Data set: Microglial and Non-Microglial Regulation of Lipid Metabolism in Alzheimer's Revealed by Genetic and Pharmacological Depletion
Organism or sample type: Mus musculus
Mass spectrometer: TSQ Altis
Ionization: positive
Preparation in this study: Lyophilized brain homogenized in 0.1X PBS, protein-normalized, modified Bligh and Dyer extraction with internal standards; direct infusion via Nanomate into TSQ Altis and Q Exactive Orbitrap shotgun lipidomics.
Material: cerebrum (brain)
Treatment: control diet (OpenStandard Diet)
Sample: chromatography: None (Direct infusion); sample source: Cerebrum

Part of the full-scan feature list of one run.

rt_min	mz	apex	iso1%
0.03	946.6	5.8e5	-
0.05	890.6	5.9e5	-
0.08	656.6	7.8e5	-
0.08	525.7	5.1e5	-
0.08	504.4	3.0e5	-
0.10	981.8	3.3e5	-
0.12	598.2	6.1e5	-
0.12	944.6	4.6e5	-
0.13	908.8	3.1e5	-
0.15	550.4	7.6e5	-
0.15	931.2	3.6e5	-
0.15	616.2	2.8e5	-
0.15	867.9	2.8e5	-
0.17	561.0	5.4e5	-
0.17	971.5	4.3e5	-
0.17	639.1	3.5e5	-
0.18	575.0	5.6e5	-
0.18	553.6	3.1e5	-
0.18	943.9	3.0e5	-
0.18	717.0	2.8e5	-
0.20	909.6	4.8e5	67
0.20	703.8	3.8e5	-
0.20	998.9	3.6e5	-
0.20	975.9	2.9e5	-
0.22	938.5	3.7e5	-
0.22	902.2	3.5e5	-
0.22	585.4	3.2e5	-
0.22	602.0	3.1e5	-
0.22	947.7	2.9e5	-
0.22	565.0	2.9e5	-
0.22	883.8	2.9e5	-
0.23	901.6	4.2e5	-
0.23	714.1	3.7e5	-
0.23	941.6	3.5e5	-
0.23	861.9	3.4e5	-
0.23	890.9	3.0e5	-
0.23	936.3	2.9e5	93
0.25	621.5	4.7e5	-
0.25	729.1	3.6e5	-
0.27	685.4	4.3e5	-
0.27	857.3	4.0e5	-
0.27	691.1	3.9e5	-
0.27	860.0	3.0e5	-
0.27	920.7	2.9e5	-
0.28	728.1	3.9e5	-
0.28	907.5	3.7e5	-
0.28	951.8	3.3e5	-
0.30	601.1	5.1e5	-
0.30	972.1	3.4e5	-
0.30	853.0	3.2e5	-
0.30	651.8	3.1e5	-
0.30	957.7	3.0e5	-
0.30	605.2	3.0e5	-
0.30	922.4	2.8e5	-
0.30	983.5	2.8e5	-
0.32	826.2	4.7e5	-
0.32	827.4	4.7e5	-
0.32	687.6	3.9e5	-
0.32	605.5	3.5e5	-
0.32	945.1	3.3e5	-
0.32	595.0	2.8e5	-
0.32	982.1	2.8e5	-
0.33	624.4	4.5e5	-
0.33	930.6	3.3e5	-
0.33	885.4	3.3e5	-
0.33	996.6	3.0e5	-
0.33	989.6	3.0e5	-
0.33	943.7	2.9e5	-
0.33	911.9	2.9e5	-
0.35	895.6	5.1e5	-
0.35	884.5	3.5e5	-
0.35	970.6	3.5e5	-
0.35	945.6	3.1e5	-
0.35	883.6	3.0e5	-
0.35	894.4	2.9e5	-
0.37	617.2	3.8e5	56
0.37	558.7	3.4e5	-
0.37	537.1	3.3e5	-
0.37	898.3	3.0e5	-
0.37	948.5	3.0e5	-
0.37	996.3	2.9e5	-
0.38	700.5	1.3e6	-
0.38	645.6	6.4e5	-
0.38	828.3	5.3e5	-
0.38	586.3	4.0e5	-
0.38	715.6	3.7e5	-
0.38	633.9	3.2e5	-
0.38	609.5	3.1e5	-
0.38	615.8	3.0e5	-
0.38	954.3	3.0e5	-
0.38	604.6	3.0e5	-
0.38	543.5	2.9e5	-
0.38	984.5	2.8e5	-
0.38	663.5	2.8e5	-
0.40	890.5	4.6e5	72
0.40	661.2	3.3e5	-
0.40	881.4	3.0e5	-
0.40	896.8	2.8e5	-
0.42	631.6	5.6e5	-
0.42	826.7	5.2e5	-
